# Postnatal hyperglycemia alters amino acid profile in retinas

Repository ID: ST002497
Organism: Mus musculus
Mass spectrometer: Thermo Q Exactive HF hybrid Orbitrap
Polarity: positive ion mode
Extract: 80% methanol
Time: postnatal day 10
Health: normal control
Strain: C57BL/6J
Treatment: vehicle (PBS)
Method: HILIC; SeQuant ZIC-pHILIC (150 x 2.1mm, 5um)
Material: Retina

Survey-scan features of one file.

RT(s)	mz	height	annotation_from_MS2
523	104.0710	2.0e7
523	105.0743	9.3e5
531	130.0862	1.1e7
531	84.0814	7.1e5
531	118.0636	2.9e5
533	124.0873	5.9e5
534	118.0632	4.1e5
535	162.0499	2.8e5
537	170.0921	8.0e6
538	118.0864	4.4e7
538	124.1001	1.6e7
538	72.0814	5.9e6
538	119.0897	2.5e6
538	123.0969	5.5e5
540	77.0919	1.9e6
541	306.0803	6.4e6	C10H13N5NaO5+
541	284.0983	5.8e6	C10H14N5O5+
541	322.0543	7.1e5
541	118.0633	4.5e5
545	133.0607	5.1e5
546	116.0930	1.3e6
548	122.1086	6.5e5
549	70.0658	5.6e6
549	116.0472	7.3e5
549	116.1385	4.3e5
552	116.0480	2.5e6
552	122.0598	8.6e5
552	122.1093	7.5e5
553	75.0762	1.9e6
553	138.0525	4.4e5
553	160.0341	3.4e5
555	116.0707	2.3e8
555	122.0845	8.1e7
555	70.0658	6.7e6
555	121.0813	2.8e6
555	117.0679	6.8e5
555	157.0969	4.9e5
555	121.0876	4.6e5
555	231.1335	4.3e5
557	327.1578	3.5e5
559	241.1542	1.7e6	C12H21N2O3+
559	160.0965	6.0e5
560	116.0936	1.6e6
560	189.1230	8.5e5
566	170.0921	1.3e7
567	182.0809	6.8e7
567	192.1080	1.3e7
567	165.0544	8.4e6
567	136.0756	7.8e6	C8H10NO+
567	123.0441	2.6e6
567	234.0766	1.9e6
567	226.0446	1.3e6
567	119.0493	1.2e6
567	204.0628	1.1e6
567	145.0995	1.1e6
567	147.0439	9.8e5
567	91.0548	8.5e5
567	95.0497	4.9e5
567	231.1699	4.5e5
567	118.0653	3.4e5
567	130.0676	2.9e5
568	174.0847	1.2e6
570	198.0886	3.4e5
571	229.1543	1.1e6	C11H21N2O3+
571	191.1048	6.7e5
571	182.1259	5.3e5
571	214.0903	4.5e5
574	173.0920	7.8e5
574	134.0812	4.8e5
575	146.0811	3.5e6	C6H12NO3+
575	162.1488	1.3e6
575	161.0921	3.0e5
579	162.1864	3.7e5
580	163.0771	3.2e5
582	162.1491	3.7e6
582	282.1192	1.7e6
582	233.0627	4.4e5
583	162.1120	4.4e8	C7H16NO3+
583	163.1097	1.1e6
584	102.0918	6.9e5
586	160.1332	2.7e7
586	162.1498	3.9e6
586	161.9995	7.2e5
586	103.0394	4.9e5
586	247.0572	3.9e5
587	146.1174	2.0e7
587	162.0747	2.8e6
593	385.1283	1.5e6	S-adenosylhomocysteine, C14H20N6O5S [M+H]+
594	203.0523	2.0e6
594	175.1075	8.1e5
594	128.9536	7.3e5
594	262.1280	6.2e5
594	162.0756	5.6e5
598	166.0530	6.5e5
598	172.0669	4.6e5
613	118.0865	1.4e6
613	406.1318	3.1e5
615	132.0656	5.9e5
615	181.0331	2.8e5
618	148.0603	5.9e5
619	290.1342	5.8e5
620	203.0150	3.7e5
623	205.0680	3.9e6
623	90.0555	3.1e6
626	104.0710	5.4e6
626	128.9536	4.8e5
627	162.1122	4.9e6
627	116.0708	1.5e6
627	122.0846	4.1e5
632	241.1291	6.5e5
634	174.0871	2.1e6
634	263.0733	1.7e6
634	213.0981	6.0e5
634	392.0337	2.7e5
635	191.1024	3.0e6
635	132.0659	1.8e6
635	370.0517	1.6e6	adenosine 5'-monophosphate, C10H14N5O7P [M+Na]+
635	229.1181	6.3e5
638	426.0472	7.9e5
638	559.1581	7.8e5
640	136.0617	1.1e6
640	170.0574	6.0e5
640	349.0671	4.7e5
642	348.0697	3.5e7
642	132.0672	1.1e7
644	102.0554	1.6e6
644	695.1336	7.7e5
644	86.0606	7.5e5
644	231.1448	7.0e5
645	120.0657	1.5e7
645	125.0761	3.3e6
645	258.0365	7.3e5
645	362.0832	3.6e5
645	276.1912	3.2e5
647	104.1074	8.6e5
648	258.1096	1.5e8
648	132.1036	9.0e6
648	132.0484	8.2e6
648	74.0607	6.3e5
648	157.0799	5.7e5
648	259.1067	5.2e5
648	605.1732	4.9e5
648	184.0731	4.4e5
648	336.0866	3.8e5
650	258.0337	1.0e6
650	110.0716	1.0e6	C5H8N3+
650	132.1010	6.1e5
650	284.1059	4.2e5
650	627.1551	3.3e5
650	87.0792	2.7e5
651	132.4966	4.6e5
653	280.0915	1.7e6	Glycero-3-phosphocholine, C8H20NO6P [M+Na]+
653	479.1395	6.0e5
653	343.1641	3.2e5
654	389.1790	6.6e6
654	132.1589	3.2e6
654	132.1309	1.6e6
654	133.1075	9.5e5
654	515.2128	9.0e5
654	132.0518	7.0e5
654	132.0550	5.8e5
654	87.0446	2.7e5
655	131.9936	2.8e6
655	664.1166	1.1e6
655	520.2484	3.5e5
657	131.6594	4.1e5
657	525.2846	3.0e5
657	115.0504	3.0e5
658	132.0765	1.8e9
658	263.1457	3.6e7
658	133.0737	2.0e7
658	146.1173	4.4e6
658	332.5612	9.8e5
658	154.0584	9.7e5
658	132.4945	7.0e5
658	131.6606	6.9e5
658	264.1430	6.4e5
658	131.6577	5.8e5
658	132.4972	5.3e5
658	136.0481	3.2e5
661	132.1021	1.7e6
661	133.0525	8.9e5
661	132.0569	7.9e5
661	132.0954	7.1e5
661	132.1841	5.3e5
661	87.0793	5.1e5
661	72.0560	3.7e5
661	132.1764	3.1e5
661	461.6277	2.7e5
663	114.0665	5.4e6
663	132.1312	1.6e6
663	132.0210	1.3e6
663	131.9704	6.3e5
663	132.0982	6.1e5
663	132.1162	2.8e5
664	131.9949	7.6e5
664	90.0709	2.7e5
665	132.1050	3.0e6
667	90.0555	2.3e7
667	132.0488	1.9e7
